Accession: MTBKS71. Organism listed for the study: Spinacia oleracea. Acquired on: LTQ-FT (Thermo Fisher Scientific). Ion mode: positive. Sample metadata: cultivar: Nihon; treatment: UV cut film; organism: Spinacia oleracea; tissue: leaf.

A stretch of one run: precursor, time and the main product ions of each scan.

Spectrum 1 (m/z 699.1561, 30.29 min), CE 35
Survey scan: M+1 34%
# m/z	height
260.1078	0.102
314.1060	0.048
331.0504	0.065
332.0625	0.038
347.0836	1.000
353.0970	0.147

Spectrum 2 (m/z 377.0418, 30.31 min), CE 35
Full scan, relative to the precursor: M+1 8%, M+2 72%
# m/z	height
308.0118	0.504
309.0873	1.000

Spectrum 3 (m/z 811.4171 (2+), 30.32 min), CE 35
# m/z	height
666.1083	0.196
666.9879	0.040
679.8448	0.341
680.4605	0.335
722.6162	0.165
727.6714	0.059
736.5757	1.000
737.4119	0.153
788.1508	0.152
788.8964	0.030
793.5628	0.068
994.4341	0.047
995.4055	0.033
1065.4087	0.085
1066.4086	0.059
1164.4584	0.205
1165.4917	0.137
1166.5148	0.037
1221.4626	0.087
1222.4414	0.090

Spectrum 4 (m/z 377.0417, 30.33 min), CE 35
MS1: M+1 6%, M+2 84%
# m/z	height
307.9488	0.652
308.9410	1.000

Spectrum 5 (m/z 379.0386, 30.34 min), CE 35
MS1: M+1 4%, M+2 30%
# m/z	height
310.0086	0.792
310.9306	1.000

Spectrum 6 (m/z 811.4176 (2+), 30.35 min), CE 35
# m/z	height
666.0734	0.332
666.9093	0.065
680.0408	1.000
680.9586	0.173
722.5980	0.272
723.4327	0.062
727.6138	0.082
728.2963	0.058
736.2760	0.721
736.9207	0.980
787.6951	0.080
788.3550	0.128
788.9621	0.070
793.4371	0.153
994.3228	0.078
1065.3463	0.114
1066.3401	0.091
1164.4683	0.251
1165.4388	0.195
1166.5464	0.075
1221.4893	0.136
1222.4919	0.121

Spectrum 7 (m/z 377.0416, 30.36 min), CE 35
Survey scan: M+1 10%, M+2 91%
# m/z	height
307.9566	0.422
308.9748	1.000

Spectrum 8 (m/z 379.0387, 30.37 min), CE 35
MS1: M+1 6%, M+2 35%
# m/z	height
309.9876	0.899
310.9776	1.000

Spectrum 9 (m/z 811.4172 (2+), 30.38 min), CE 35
# m/z	height
308.1399	0.044
665.7710	0.104
666.4988	0.119
680.0708	0.652
680.9821	0.097
722.3721	0.102
723.0004	0.088
727.6547	0.036
736.5764	1.000
737.4281	0.156
788.1109	0.167
789.0098	0.052
793.4966	0.097
994.3642	0.045
1065.4233	0.084
1066.3768	0.057
1164.4463	0.171
1165.5177	0.153
1166.5527	0.042
1221.4033	0.097
1222.4624	0.082

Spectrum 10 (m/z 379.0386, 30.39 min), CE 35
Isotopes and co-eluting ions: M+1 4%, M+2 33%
# m/z	height
310.0733	0.750
311.0281	1.000

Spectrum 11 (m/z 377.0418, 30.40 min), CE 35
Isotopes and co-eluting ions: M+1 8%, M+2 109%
# m/z	height
307.9569	0.463
308.9652	1.000

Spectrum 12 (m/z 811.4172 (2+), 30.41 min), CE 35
# m/z	height
308.1888	0.032
666.0762	0.238
666.9444	0.032
680.0267	0.633
680.9221	0.156
722.6456	0.177
727.5760	0.061
736.5872	1.000
737.4395	0.181
788.0172	0.137
788.9402	0.034
793.4276	0.060
794.2141	0.031
994.4349	0.040
1065.4216	0.088
1066.4216	0.078
1164.3794	0.177
1165.4045	0.156
1166.3640	0.040
1221.3922	0.107
1222.4213	0.107
1223.5585	0.033

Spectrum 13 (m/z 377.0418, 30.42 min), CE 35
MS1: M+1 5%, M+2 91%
# m/z	height
308.0062	0.530
308.9723	1.000

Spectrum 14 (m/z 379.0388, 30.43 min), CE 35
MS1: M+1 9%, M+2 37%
# m/z	height
309.9970	1.000
310.9645	0.975

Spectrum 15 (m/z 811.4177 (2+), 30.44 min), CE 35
# m/z	height
666.0885	0.202
666.8384	0.058
680.0587	0.686
680.9565	0.099
722.6299	0.162
723.5444	0.034
727.6261	0.057
736.5947	1.000
737.4288	0.141
788.1205	0.142
788.9779	0.033
793.2095	0.058
794.0823	0.052
994.3538	0.041
1065.3705	0.094
1066.3872	0.066
1164.4565	0.172
1165.4592	0.159
1166.5132	0.047
1221.3802	0.117
1222.4939	0.102
1223.5754	0.036

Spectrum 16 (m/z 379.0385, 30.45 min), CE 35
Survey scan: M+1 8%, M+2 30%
# m/z	height
309.9888	1.000
310.9726	0.876

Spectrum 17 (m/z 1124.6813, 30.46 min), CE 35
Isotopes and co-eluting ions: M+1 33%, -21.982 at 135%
# m/z	height
864.4551	0.040
994.4818	0.074
995.5383	0.083
1037.5197	0.044
1038.5720	0.069
1065.5089	0.724
1066.5613	1.000
1067.6372	0.064
1096.5139	0.042
1105.5582	0.162
1106.5797	0.263

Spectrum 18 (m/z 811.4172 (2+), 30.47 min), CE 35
# m/z	height
666.0874	0.196
666.8572	0.048
679.7181	0.348
680.4550	0.437
722.5586	0.157
723.4039	0.043
727.6309	0.084
736.5483	1.000
737.4172	0.141
787.8102	0.128
788.6424	0.072
793.1011	0.080
794.0013	0.032
994.3301	0.042
995.3699	0.038
1065.3676	0.078
1066.4294	0.050
1164.4662	0.169
1165.4268	0.154
1166.4341	0.050
1221.4412	0.087
1222.4554	0.092

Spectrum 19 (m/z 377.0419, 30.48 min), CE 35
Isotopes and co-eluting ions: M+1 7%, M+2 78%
# m/z	height
307.9658	0.381
308.9641	1.000

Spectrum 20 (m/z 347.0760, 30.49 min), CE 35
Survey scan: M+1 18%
# m/z	height
297.0993	0.074
314.0260	0.274
317.0959	0.042
331.0833	0.274
332.0493	1.000

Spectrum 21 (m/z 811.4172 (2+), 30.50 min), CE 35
# m/z	height
308.1703	0.040
666.1061	0.197
666.9335	0.041
680.0003	0.623
680.9419	0.154
722.6520	0.167
727.6083	0.054
736.5588	1.000
737.4436	0.157
788.0841	0.169
789.0219	0.048
792.8664	0.038
793.5892	0.089
994.3795	0.037
995.4415	0.038
1065.4395	0.076
1066.4661	0.052
1164.3955	0.165
1165.4130	0.136
1166.4915	0.050
1221.5348	0.086
1222.4779	0.090

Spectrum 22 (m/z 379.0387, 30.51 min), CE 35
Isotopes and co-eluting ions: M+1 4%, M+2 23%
# m/z	height
309.9828	0.516
310.9630	1.000

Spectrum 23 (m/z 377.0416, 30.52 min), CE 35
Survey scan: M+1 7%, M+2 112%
# m/z	height
307.9836	0.456
309.0438	1.000

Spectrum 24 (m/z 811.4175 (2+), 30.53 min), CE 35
# m/z	height
308.2433	0.035
538.1774	0.031
666.0841	0.232
666.9476	0.042
680.0576	0.612
680.9119	0.099
722.5416	0.202
723.4673	0.048
728.0358	0.050
736.5510	1.000
737.4579	0.172
788.0666	0.157
792.7175	0.032
793.4866	0.081
994.3246	0.045
1065.3735	0.092
1066.4314	0.063
1164.4545	0.198
1165.5195	0.145
1166.4646	0.040
1221.5311	0.122
1222.4637	0.086

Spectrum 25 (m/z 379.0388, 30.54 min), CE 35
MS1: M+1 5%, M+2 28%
# m/z	height
309.9695	0.847
311.0059	1.000

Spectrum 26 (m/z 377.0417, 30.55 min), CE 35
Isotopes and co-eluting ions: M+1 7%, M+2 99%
# m/z	height
307.9619	0.775
309.0429	1.000

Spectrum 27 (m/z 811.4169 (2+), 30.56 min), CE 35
# m/z	height
665.6873	0.108
666.3544	0.118
667.1082	0.043
671.3740	0.031
680.0358	0.693
680.8757	0.157
722.3207	0.093
723.0148	0.162
727.9214	0.107
736.5276	1.000
737.3746	0.183
787.7199	0.080
788.4776	0.134
793.2671	0.066
994.3426	0.043
1065.3319	0.069
1066.3403	0.077
1164.4531	0.193
1165.5326	0.163
1166.4580	0.058
1221.4904	0.110
1222.5020	0.096

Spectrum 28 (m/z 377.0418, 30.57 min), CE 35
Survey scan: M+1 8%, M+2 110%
# m/z	height
307.8805	0.624
308.8972	1.000

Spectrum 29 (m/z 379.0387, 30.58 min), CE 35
# m/z	height
309.9977	1.000
311.0427	0.806

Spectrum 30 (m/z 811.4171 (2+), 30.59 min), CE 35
# m/z	height
308.2718	0.047
666.1115	0.301
666.9153	0.069
680.0475	0.869
680.9178	0.188
722.5650	0.258
727.7142	0.080
728.4621	0.041
736.2391	0.592
736.9415	1.000
788.1001	0.216
793.1462	0.099
794.0168	0.043
994.3947	0.054
1065.3901	0.097
1066.4459	0.112
1164.4541	0.246
1165.4338	0.200
1166.3762	0.080
1221.4988	0.141
1222.4919	0.134
1223.4624	0.044

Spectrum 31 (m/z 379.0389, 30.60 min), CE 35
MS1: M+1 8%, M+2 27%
# m/z	height
309.9871	0.466
310.9909	1.000

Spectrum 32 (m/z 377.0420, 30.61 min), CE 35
# m/z	height
307.9927	0.749
308.9842	1.000

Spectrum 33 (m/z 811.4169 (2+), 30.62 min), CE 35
# m/z	height
308.2639	0.045
666.1434	0.231
666.9160	0.071
680.1058	0.629
680.8071	0.157
722.6020	0.187
723.3708	0.067
727.8293	0.057
736.6400	1.000
737.4005	0.315
788.3227	0.193
793.1632	0.068
793.9887	0.088
995.5005	0.040
1065.3171	0.056
1066.3809	0.093
1164.5339	0.158
1165.4607	0.196
1166.4617	0.071
1221.3990	0.062
1222.4796	0.134
1223.5002	0.054

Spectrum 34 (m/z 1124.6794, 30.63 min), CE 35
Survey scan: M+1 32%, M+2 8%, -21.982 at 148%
# m/z	height
994.6869	0.033
995.5854	0.070
1038.5770	0.060
1065.4772	0.216
1066.5449	1.000
1067.5370	0.080
1096.6429	0.031
1105.7323	0.052
1106.5818	0.239

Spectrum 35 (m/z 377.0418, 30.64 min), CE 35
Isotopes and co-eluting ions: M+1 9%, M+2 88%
# m/z	height
308.0136	0.351
308.9501	1.000

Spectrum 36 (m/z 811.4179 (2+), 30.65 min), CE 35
# m/z	height
665.7704	0.085
666.4937	0.168
680.0944	0.691
680.9627	0.131
722.3416	0.087
723.0713	0.124
727.6939	0.072
736.5886	1.000
737.5099	0.169
787.7721	0.067
788.4573	0.114
793.2157	0.057
794.0657	0.046
994.4655	0.043
1065.3503	0.083
1066.3706	0.080
1164.4464	0.158
1165.4451	0.171
1166.4104	0.049
1221.5195	0.095
1222.5084	0.078
1223.4724	0.036

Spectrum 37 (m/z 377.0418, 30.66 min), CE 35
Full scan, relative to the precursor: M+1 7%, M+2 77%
# m/z	height
307.9408	0.635
308.9471	1.000

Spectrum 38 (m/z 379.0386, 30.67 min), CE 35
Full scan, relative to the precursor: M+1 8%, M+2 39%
# m/z	height
309.9578	1.000
310.9509	0.908

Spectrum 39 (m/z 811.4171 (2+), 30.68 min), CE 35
# m/z	height
666.0640	0.254
666.9969	0.061
680.0669	0.725
680.9673	0.157
722.6874	0.141
723.4659	0.040
727.5724	0.051
728.3823	0.042
736.6404	1.000
737.4402	0.185
788.2310	0.212
793.5888	0.071
994.3250	0.061
995.3979	0.048
1065.3846	0.085
1066.4486	0.082
1164.4814	0.180
1165.4729	0.198
1166.4368	0.052
1221.4143	0.079
1222.4258	0.088
1223.5667	0.041

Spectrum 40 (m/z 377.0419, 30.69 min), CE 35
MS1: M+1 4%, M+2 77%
# m/z	height
307.9540	0.467
308.9412	1.000

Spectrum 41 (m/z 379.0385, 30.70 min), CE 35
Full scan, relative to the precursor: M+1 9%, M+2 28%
# m/z	height
309.9746	0.746
310.9694	1.000

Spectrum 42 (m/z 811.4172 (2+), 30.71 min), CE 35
# m/z	height
308.1440	0.035
666.0766	0.230
666.9283	0.042
680.0709	0.731
680.9767	0.114
722.3270	0.089
723.0473	0.121
727.6971	0.051
728.4823	0.034
736.5038	1.000
737.4135	0.208
788.0504	0.164
792.8905	0.037
793.5917	0.068
994.3818	0.047
1065.3530	0.104
1066.3892	0.067
1164.4683	0.213
1165.4639	0.153
1166.4858	0.048
1221.3876	0.103
1222.4558	0.093

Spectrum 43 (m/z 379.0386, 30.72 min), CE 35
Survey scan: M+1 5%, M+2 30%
# m/z	height
309.9083	0.472
310.9035	1.000

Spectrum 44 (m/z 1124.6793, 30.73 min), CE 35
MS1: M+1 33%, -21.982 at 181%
# m/z	height
864.3936	0.035
994.5225	0.067
995.4880	0.084
1037.5999	0.053
1038.5720	0.067
1065.5454	0.819
1066.5063	1.000
1067.4932	0.070
1096.5806	0.035
1105.6008	0.202
1106.5942	0.269

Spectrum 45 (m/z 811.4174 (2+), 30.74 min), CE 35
# m/z	height
666.0084	0.223
666.8749	0.035
680.0497	0.642
680.9589	0.121
722.5959	0.197
727.6024	0.063
736.5588	1.000
737.4505	0.147
787.8245	0.064
788.4844	0.110
793.1495	0.089
794.0961	0.033
994.3359	0.051
1065.3868	0.099
1066.3199	0.058
1164.5079	0.209
1165.4641	0.150
1166.5297	0.040
1221.4583	0.099
1222.4908	0.084

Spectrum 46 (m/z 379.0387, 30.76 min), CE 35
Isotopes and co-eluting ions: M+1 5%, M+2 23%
# m/z	height
309.9624	0.671
310.9370	1.000

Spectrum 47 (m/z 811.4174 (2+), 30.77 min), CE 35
# m/z	height
666.1207	0.229
666.9654	0.079
679.7368	0.301
680.5182	0.561
722.6769	0.166
723.4365	0.052
727.7344	0.044
728.3845	0.042
736.6516	1.000
737.4964	0.191
788.2348	0.158
788.8622	0.045
793.0187	0.053
793.7573	0.069
994.3416	0.045
1065.3713	0.070
1066.3899	0.067
1164.4050	0.141
1165.4664	0.179
1166.4263	0.055
1221.4368	0.083
1222.4845	0.090

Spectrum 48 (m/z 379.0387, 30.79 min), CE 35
# m/z	height
309.9911	1.000
310.9720	0.862

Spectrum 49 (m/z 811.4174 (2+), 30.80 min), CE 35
# m/z	height
666.1185	0.226
679.8072	0.377
680.5021	0.620
681.5201	0.063
722.6957	0.245
723.4741	0.068
727.6196	0.069
736.2336	0.484
737.0024	1.000
737.8840	0.053
788.1489	0.177
789.0197	0.079
793.3607	0.117
994.4332	0.054
1065.4131	0.093
1066.4725	0.091
1164.4506	0.219
1165.4462	0.227
1166.4563	0.057
1221.5032	0.101
1222.5082	0.128
1223.4147	0.049

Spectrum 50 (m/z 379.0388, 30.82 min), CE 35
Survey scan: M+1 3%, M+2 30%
# m/z	height
309.9612	0.753
310.9562	1.000

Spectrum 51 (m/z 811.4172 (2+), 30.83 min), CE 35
# m/z	height
666.1225	0.227
666.8968	0.040
680.0813	0.718
680.9683	0.119
722.3109	0.066
722.9459	0.128
727.6752	0.049
736.6352	1.000
737.4908	0.196
787.7574	0.098
788.4760	0.132
793.2158	0.066
793.9411	0.045
994.3388	0.040
995.3978	0.039
1065.3435	0.090
1066.4412	0.076
1164.4658	0.174
1165.5544	0.164
1166.5740	0.049
1221.4685	0.111
1222.4319	0.104

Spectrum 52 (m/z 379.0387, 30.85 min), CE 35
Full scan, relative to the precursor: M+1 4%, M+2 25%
# m/z	height
309.9559	1.000
310.9346	0.715

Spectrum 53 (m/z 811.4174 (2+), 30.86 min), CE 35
# m/z	height
308.1908	0.051
666.1032	0.286
680.0482	0.962
680.8306	0.195
722.6409	0.274
727.6711	0.058
728.5656	0.069
736.2596	0.583
736.9398	1.000
788.1246	0.226
788.9965	0.060
793.1227	0.119
793.8103	0.082
994.4466	0.061
1065.4708	0.143
1066.4768	0.106
1164.4205	0.259
1165.4740	0.221
1166.4954	0.078
1221.4861	0.111
1222.4871	0.152
1223.4979	0.048

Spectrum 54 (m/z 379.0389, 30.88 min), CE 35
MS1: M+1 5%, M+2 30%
# m/z	height
309.9384	1.000
310.8992	0.895

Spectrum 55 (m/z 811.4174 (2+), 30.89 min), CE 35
# m/z	height
666.1303	0.231
679.7543	0.381
680.4610	0.340
722.3452	0.112
723.0548	0.083
727.6047	0.068
736.5537	1.000
737.4457	0.151
787.7435	0.090
788.5032	0.136
793.4537	0.068
994.3906	0.041
1065.3948	0.083
1066.4692	0.057
1164.4019	0.188
1165.4408	0.131
1166.4929	0.045
1221.4697	0.103
1222.4661	0.066

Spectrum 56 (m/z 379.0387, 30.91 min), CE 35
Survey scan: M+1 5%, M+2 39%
# m/z	height
309.9306	1.000
310.9911	0.887

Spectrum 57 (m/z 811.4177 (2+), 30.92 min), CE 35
# m/z	height
308.2368	0.067
665.7733	0.145
666.4662	0.219
679.7311	0.365
680.4620	0.675
722.6053	0.246
723.4553	0.102
727.7800	0.111
736.2246	0.566
736.9492	1.000
737.9680	0.048
788.1129	0.243
788.7834	0.070
793.7556	0.123
994.4140	0.058
1065.5236	0.096
1066.5033	0.092
1164.4496	0.311
1165.4702	0.255
1166.3895	0.071
1221.4854	0.147
1222.4633	0.110

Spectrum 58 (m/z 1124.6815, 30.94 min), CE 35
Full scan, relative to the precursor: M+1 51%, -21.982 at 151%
# m/z	height
864.5413	0.037
994.5345	0.032
995.5217	0.089
1038.5203	0.062
1065.6381	0.484
1066.5581	1.000
1067.5989	0.060
1096.5525	0.042
1105.7614	0.101
1106.6250	0.265

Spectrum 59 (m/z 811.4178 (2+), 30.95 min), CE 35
# m/z	height
308.1738	0.052
666.0913	0.264
666.9383	0.102
679.7578	0.423
680.4960	0.719
722.5914	0.256
723.3718	0.080
727.9079	0.109
736.2195	0.642
736.9269	1.000
737.8421	0.057
788.0845	0.206
789.0491	0.061
793.2264	0.083
994.2740	0.052
1065.4041	0.110
1066.4299	0.084
1164.4220	0.267
1165.4561	0.271
1221.5088	0.121
1222.5081	0.137
1223.5194	0.052

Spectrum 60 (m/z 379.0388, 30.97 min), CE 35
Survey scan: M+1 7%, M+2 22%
# m/z	height
309.9378	0.716
310.9407	1.000
